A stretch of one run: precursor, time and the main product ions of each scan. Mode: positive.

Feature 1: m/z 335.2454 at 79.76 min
data = [(274.193, 100), (238.216, 69), (303.141, 35), (62.983, 27), (90.977, 17), (219.876, 17), (80.948, 14), (102.948, 13), (132.959, 11), (208.883, 11), (324.900, 11), (225.886, 10), (308.808, 10), (253.881, 9), (119.951, 9), (118.944, 8), (236.877, 8), (144.958, 8), (116.964, 8), (250.894, 8), (203.881, 8), (320.906, 7)]

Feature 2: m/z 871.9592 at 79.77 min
data = [(495.890, 100), (90.977, 48), (226.951, 38), (481.875, 34), (158.964, 22), (496.891, 21), (216.923, 20), (80.948, 15), (423.831, 14), (494.892, 12), (409.817, 11), (469.838, 10), (437.848, 6), (483.854, 6), (369.909, 6), (146.982, 6), (493.896, 5), (439.827, 5), (218.920, 5), (425.812, 4), (480.876, 4), (405.822, 4)]

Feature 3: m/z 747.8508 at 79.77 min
data = [(90.977, 100), (226.951, 67), (158.964, 48), (519.765, 46), (216.923, 46), (505.747, 43), (555.787, 41), (541.769, 38), (80.948, 36), (549.810, 26), (164.008, 23), (507.764, 21), (493.750, 19), (120.966, 18), (218.920, 16), (213.944, 12), (535.794, 10), (550.813, 8), (491.733, 8), (687.479, 7), (518.768, 7), (339.159, 6)]

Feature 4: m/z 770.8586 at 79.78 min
data = [(482.754, 100), (226.951, 87), (496.770, 75), (468.739, 42), (516.760, 40), (498.749, 32), (90.977, 28), (158.964, 22), (572.822, 21), (470.718, 14), (558.810, 14), (530.775, 13), (216.923, 13), (578.795, 12), (564.777, 12), (454.723, 12), (484.732, 11), (495.774, 11), (472.695, 11), (481.758, 11), (512.765, 10), (497.765, 10)]

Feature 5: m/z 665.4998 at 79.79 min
data = [(148.013, 100), (558.486, 78), (540.475, 59), (130.003, 22), (90.977, 16), (226.952, 14), (559.488, 13), (198.957, 12), (158.964, 9), (541.481, 8), (548.677, 7), (216.922, 6), (80.948, 5), (500.482, 3), (532.646, 3), (552.634, 3), (562.687, 3), (82.945, 3), (101.972, 2), (62.982, 2), (530.670, 2), (218.920, 1)]

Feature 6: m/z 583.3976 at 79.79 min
data = [(583.397, 100), (90.977, 20), (226.952, 12), (158.964, 12), (515.264, 10), (80.948, 9), (243.941, 2), (107.967, 2), (311.129, 2), (216.923, 2), (294.957, 2), (82.945, 1), (62.982, 1), (198.955, 1), (347.075, 1), (391.652, 1), (240.966, 1), (332.399, 1), (76.915, 1), (220.846, 1), (216.885, 1), (82.879, 1)]

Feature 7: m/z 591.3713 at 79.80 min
data = [(591.371, 100), (90.977, 16), (226.952, 7), (158.964, 7), (545.367, 6), (80.948, 4), (216.922, 3), (82.945, 1), (387.013, 1), (218.920, 1), (107.967, 1), (314.195, 1), (59.050, 1)]

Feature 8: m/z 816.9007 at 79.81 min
data = [(495.889, 100), (90.977, 57), (386.784, 44), (496.771, 42), (448.821, 37), (226.951, 36), (414.815, 33), (158.964, 31), (400.799, 29), (423.832, 28), (406.771, 28), (420.791, 27), (481.872, 27), (372.769, 24), (216.923, 23), (434.806, 22), (358.754, 20), (469.838, 20), (437.848, 19), (510.786, 17), (428.831, 17), (404.796, 16)]

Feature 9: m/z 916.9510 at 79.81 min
data = [(395.887, 100), (409.901, 72), (90.977, 53), (381.871, 52), (226.952, 52), (158.964, 38), (470.803, 25), (456.788, 25), (498.837, 23), (512.852, 21), (351.860, 21), (319.833, 20), (484.820, 19), (216.923, 19), (337.845, 18), (442.773, 13), (80.948, 12), (367.855, 12), (427.912, 11), (454.805, 11), (364.868, 10), (396.887, 9)]

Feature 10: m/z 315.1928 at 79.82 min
data = [(254.212, 100), (254.248, 51), (269.267, 33), (270.243, 9), (102.949, 9), (163.006, 8), (255.214, 7), (84.081, 7), (268.263, 6), (197.920, 6), (66.988, 5), (144.995, 5), (116.964, 5), (255.157, 5), (62.982, 5), (240.233, 4), (220.883, 4), (270.270, 4), (218.190, 4), (255.251, 4), (208.884, 4), (118.943, 4)]

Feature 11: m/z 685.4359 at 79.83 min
data = [(685.436, 100), (226.951, 35), (90.977, 28), (216.922, 26), (218.919, 21), (158.964, 21), (80.948, 12), (82.945, 5), (208.891, 2), (226.973, 2), (344.862, 1), (506.917, 1), (156.975, 1), (376.966, 1), (236.929, 1), (287.003, 1), (501.300, 1), (120.122, 1), (299.731, 1), (269.874, 1), (270.167, 1)]

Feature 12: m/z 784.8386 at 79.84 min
data = [(90.977, 100), (226.951, 83), (510.749, 80), (158.964, 56), (80.948, 47), (184.074, 43), (216.922, 36), (524.764, 27), (496.735, 26), (240.966, 10), (198.957, 10), (218.920, 8), (485.891, 8), (410.858, 8), (468.737, 7), (512.728, 7), (511.749, 7), (167.980, 7), (726.764, 6), (82.945, 6), (620.941, 6), (669.206, 6)]

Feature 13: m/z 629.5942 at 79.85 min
data = [(268.263, 100), (240.232, 96), (90.977, 69), (226.951, 48), (329.316, 31), (158.964, 31), (301.285, 29), (216.922, 27), (80.949, 25), (301.141, 24), (82.945, 11), (230.940, 4), (57.071, 4), (59.050, 4), (218.919, 3), (89.060, 3), (148.981, 3), (535.049, 3), (346.092, 3), (206.892, 3), (58.065, 2), (71.086, 2)]

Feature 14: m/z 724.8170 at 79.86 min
data = [(468.740, 100), (482.753, 96), (454.722, 78), (90.977, 72), (456.702, 58), (562.692, 46), (226.952, 42), (576.710, 42), (502.740, 40), (484.734, 39), (158.964, 38), (544.790, 37), (504.781, 36), (216.923, 31), (505.747, 31), (592.700, 31), (522.734, 31), (519.766, 30), (440.705, 30), (549.814, 29), (622.717, 27), (548.674, 26)]

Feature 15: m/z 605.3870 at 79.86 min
data = [(605.387, 100), (216.923, 12), (90.977, 8), (80.948, 8), (158.964, 5), (226.951, 3), (206.894, 2), (82.945, 1), (128.953, 1), (62.982, 1), (264.853, 1)]

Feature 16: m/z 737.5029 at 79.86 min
data = [(737.502, 100), (90.977, 18), (226.952, 13), (158.964, 10), (80.948, 7), (216.922, 6), (164.008, 3), (120.967, 3), (595.470, 2), (198.957, 2), (596.473, 1), (82.945, 1), (62.982, 1), (371.893, 1), (200.952, 1), (218.920, 1), (121.866, 1), (86.097, 1), (484.387, 1), (295.954, 1), (279.248, 1), (101.097, 1)]

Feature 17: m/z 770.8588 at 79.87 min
data = [(482.754, 100), (226.951, 92), (496.770, 77), (468.739, 51), (516.758, 34), (90.977, 31), (498.749, 30), (158.964, 28), (572.823, 24), (454.722, 18), (470.716, 17), (564.780, 16), (216.923, 16), (530.775, 16), (558.806, 15), (578.796, 13), (483.754, 12), (472.696, 12), (484.733, 11), (481.758, 10), (512.765, 10), (528.760, 9)]

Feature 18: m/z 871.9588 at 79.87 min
data = [(495.889, 100), (90.977, 49), (226.951, 36), (481.873, 30), (158.964, 23), (216.923, 17), (496.890, 16), (437.850, 14), (483.854, 11), (494.895, 10), (423.832, 10), (469.841, 10), (369.908, 6), (80.948, 6), (439.827, 6), (146.982, 6), (352.895, 5), (198.957, 5), (409.821, 4), (218.920, 4), (493.896, 4), (482.872, 4)]

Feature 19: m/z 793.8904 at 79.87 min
data = [(90.977, 100), (226.951, 53), (158.964, 49), (472.879, 34), (216.923, 32), (80.948, 22), (146.982, 19), (518.794, 18), (414.836, 16), (504.776, 16), (458.866, 10), (218.920, 9), (423.831, 8), (198.957, 7), (86.097, 6), (120.967, 6), (538.781, 6), (521.779, 6), (240.233, 5), (97.101, 5), (533.783, 5), (371.701, 5)]

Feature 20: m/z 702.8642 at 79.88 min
data = [(226.951, 100), (158.964, 32), (90.977, 30), (216.922, 14), (80.948, 8), (362.927, 2), (82.945, 2), (584.713, 2), (218.921, 1), (198.956, 1), (585.712, 1), (227.955, 1), (580.910, 1)]

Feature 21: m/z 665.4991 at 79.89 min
data = [(148.013, 100), (558.485, 77), (540.475, 62), (130.003, 23), (90.977, 15), (226.951, 15), (198.957, 13), (559.487, 11), (158.964, 9), (541.478, 8), (548.677, 6), (216.923, 6), (80.948, 4), (62.982, 3), (562.693, 3), (549.677, 3), (534.656, 3), (580.665, 2), (218.919, 2), (500.479, 2), (530.665, 2), (82.945, 2)]

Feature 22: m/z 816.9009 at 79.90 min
data = [(495.889, 100), (90.977, 51), (226.951, 42), (386.784, 38), (481.874, 37), (448.820, 35), (414.814, 33), (496.767, 31), (400.799, 31), (158.963, 31), (434.805, 30), (437.847, 27), (372.769, 26), (423.833, 26), (406.776, 25), (420.789, 24), (67.093, 23), (439.828, 21), (428.835, 20), (418.810, 19), (358.753, 19), (432.827, 19)]

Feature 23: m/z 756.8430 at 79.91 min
data = [(90.977, 100), (688.486, 83), (226.952, 82), (158.964, 56), (216.922, 44), (80.949, 36), (184.074, 31), (689.487, 29), (169.995, 8), (218.919, 8), (688.599, 8), (62.982, 7), (468.739, 7), (687.482, 6), (198.957, 6), (82.946, 6), (482.753, 6), (213.945, 6), (427.208, 5), (86.097, 5), (379.410, 5), (222.876, 5)]

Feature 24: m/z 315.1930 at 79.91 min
data = [(254.212, 100), (254.248, 49), (269.267, 35), (163.006, 9), (102.949, 8), (62.983, 7), (144.995, 7), (270.243, 7), (255.158, 6), (255.215, 6), (268.264, 6), (84.081, 5), (197.920, 5), (270.271, 5), (90.977, 4), (116.964, 4), (84.938, 4), (220.884, 4), (255.252, 4), (132.959, 2), (80.949, 2), (240.233, 2)]

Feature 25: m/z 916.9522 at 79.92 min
data = [(395.886, 100), (409.902, 66), (226.951, 58), (381.871, 52), (90.977, 51), (470.805, 34), (158.964, 33), (456.787, 27), (484.817, 25), (498.835, 23), (216.923, 22), (512.852, 21), (351.861, 19), (337.845, 17), (80.948, 15), (413.896, 15), (319.835, 14), (427.912, 14), (367.856, 13), (442.774, 13), (454.807, 11), (350.852, 9)]

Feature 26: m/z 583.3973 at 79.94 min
data = [(583.397, 100), (90.977, 22), (158.964, 14), (226.951, 11), (515.262, 8), (80.948, 7), (82.945, 3), (216.923, 2), (62.982, 2), (243.943, 2), (107.967, 2), (350.820, 1), (393.165, 1), (213.038, 1)]

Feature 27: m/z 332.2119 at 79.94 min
data = [(332.212, 100), (270.270, 32), (269.267, 9), (268.263, 4), (271.273, 3), (98.985, 2), (322.903, 2)]

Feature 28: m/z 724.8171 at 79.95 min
data = [(482.754, 100), (468.739, 98), (454.724, 85), (90.977, 63), (456.701, 56), (562.693, 51), (484.732, 48), (502.744, 48), (576.707, 46), (226.951, 40), (504.783, 36), (544.790, 34), (549.813, 33), (548.676, 33), (158.964, 32), (505.747, 30), (519.767, 29), (592.703, 29), (216.923, 26), (578.685, 25), (440.704, 25), (590.727, 25)]

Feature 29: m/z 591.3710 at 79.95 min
data = [(591.371, 100), (90.977, 11), (545.365, 5), (80.948, 5), (226.952, 5), (158.963, 5), (216.922, 4), (387.013, 1), (82.945, 1), (241.043, 1), (198.955, 1), (405.873, 1), (62.982, 1), (437.811, 1), (367.825, 1), (297.815, 1), (71.086, 1), (215.773, 1), (94.979, 1), (88.942, 1), (202.129, 1)]

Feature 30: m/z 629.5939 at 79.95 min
data = [(268.263, 100), (240.232, 83), (90.977, 60), (226.951, 34), (301.285, 31), (329.315, 29), (158.964, 28), (80.948, 24), (216.923, 22), (301.143, 16), (218.919, 9), (269.266, 5), (82.945, 4), (241.236, 3), (237.143, 3), (352.898, 3), (577.487, 3), (89.060, 2), (158.898, 2), (290.246, 2), (546.679, 2), (198.957, 2)]

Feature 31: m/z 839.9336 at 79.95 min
data = [(226.951, 100), (90.977, 73), (495.890, 70), (158.964, 42), (216.923, 36), (481.874, 25), (469.836, 20), (80.948, 19), (423.832, 18), (437.846, 17), (483.854, 15), (218.920, 14), (439.827, 14), (184.073, 9), (409.819, 8), (198.957, 8), (496.890, 7), (425.811, 7), (395.801, 6), (493.900, 5), (405.822, 5), (377.786, 5)]

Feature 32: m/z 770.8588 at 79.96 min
data = [(482.754, 100), (226.951, 81), (496.769, 78), (468.738, 47), (516.759, 34), (572.821, 31), (498.750, 29), (90.977, 25), (158.964, 22), (564.780, 17), (216.923, 15), (530.776, 15), (558.805, 14), (481.757, 14), (454.722, 13), (470.717, 13), (578.792, 12), (483.753, 11), (512.767, 11), (484.731, 11), (497.771, 10), (502.743, 9)]

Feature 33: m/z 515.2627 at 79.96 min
data = [(515.263, 100), (90.977, 13), (158.964, 8), (80.949, 6), (107.967, 5), (59.050, 3), (226.951, 3), (395.313, 3), (164.921, 2), (447.293, 1), (398.750, 1), (310.852, 1), (308.809, 1), (82.946, 1), (386.748, 1), (432.756, 1), (311.127, 1), (62.982, 1), (285.813, 1), (355.823, 1), (206.955, 1), (68.080, 1)]

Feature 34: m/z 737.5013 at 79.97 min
data = [(737.503, 100), (90.977, 19), (226.952, 12), (158.964, 9), (216.923, 7), (80.948, 5), (120.966, 2), (164.009, 2), (339.158, 2), (596.477, 2), (218.920, 2), (82.946, 1), (62.983, 1), (198.974, 1), (582.720, 1), (198.957, 1), (330.372, 1), (428.889, 1), (542.819, 1), (350.890, 1)]

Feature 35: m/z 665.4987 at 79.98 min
data = [(148.013, 100), (558.485, 80), (540.475, 60), (130.003, 22), (90.977, 14), (198.956, 14), (226.951, 12), (559.489, 10), (541.479, 10), (158.964, 9), (216.923, 8), (548.676, 6), (80.948, 5), (101.972, 3), (218.920, 3), (500.482, 3), (62.982, 3), (518.629, 3), (552.634, 3), (534.659, 3), (549.675, 1), (82.945, 1)]

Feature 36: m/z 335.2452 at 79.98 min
data = [(274.193, 100), (238.216, 66), (303.141, 42), (62.982, 24), (80.948, 22), (90.977, 17), (219.875, 13), (203.881, 10), (132.959, 10), (324.900, 9), (220.884, 9), (116.964, 9), (144.959, 8), (253.881, 8), (236.878, 8), (119.951, 8), (130.969, 7), (102.948, 7), (118.943, 7), (82.945, 7), (320.905, 7), (163.006, 7)]

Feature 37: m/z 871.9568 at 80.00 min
data = [(495.890, 100), (90.977, 50), (226.951, 37), (481.872, 36), (158.964, 30), (496.891, 19), (216.922, 17), (423.831, 15), (437.848, 15), (483.856, 13), (80.948, 12), (469.837, 12), (494.894, 10), (369.910, 6), (355.894, 5), (687.480, 5), (439.825, 5), (198.957, 5), (409.811, 4), (467.861, 4), (621.485, 4), (493.892, 4)]

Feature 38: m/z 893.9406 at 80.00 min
data = [(381.870, 100), (395.886, 86), (90.977, 71), (226.951, 53), (158.964, 41), (367.856, 35), (216.923, 28), (80.948, 23), (826.564, 16), (363.861, 16), (399.882, 16), (503.856, 7), (489.842, 6), (413.897, 6), (381.917, 5), (379.878, 5), (382.874, 5), (689.493, 5), (825.566, 4), (337.844, 4), (849.605, 4), (82.945, 4)]

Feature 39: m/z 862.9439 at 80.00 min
data = [(90.977, 100), (226.951, 75), (158.964, 56), (80.948, 40), (146.982, 35), (216.923, 32), (428.830, 11), (414.815, 11), (86.097, 8), (400.800, 8), (794.501, 8), (504.881, 8), (446.834, 7), (218.921, 7), (518.899, 7), (680.570, 7), (82.945, 6), (448.820, 6), (109.102, 5)]

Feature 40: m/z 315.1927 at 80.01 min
data = [(254.212, 100), (254.248, 58), (269.266, 33), (163.005, 9), (102.949, 7), (62.982, 6), (255.215, 6), (255.157, 5), (116.964, 5), (270.243, 5), (197.920, 5), (240.232, 5), (268.264, 5), (270.270, 4), (144.995, 4), (90.977, 4), (255.251, 4), (215.089, 4), (84.081, 4), (218.191, 4), (225.886, 3), (84.938, 2)]

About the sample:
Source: Bathymodiolus brooksi
Mass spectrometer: Q Exactive
Preparation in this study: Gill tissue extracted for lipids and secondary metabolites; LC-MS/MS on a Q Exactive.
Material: gill tissue
Project: Bathymodiolus comp
Accession: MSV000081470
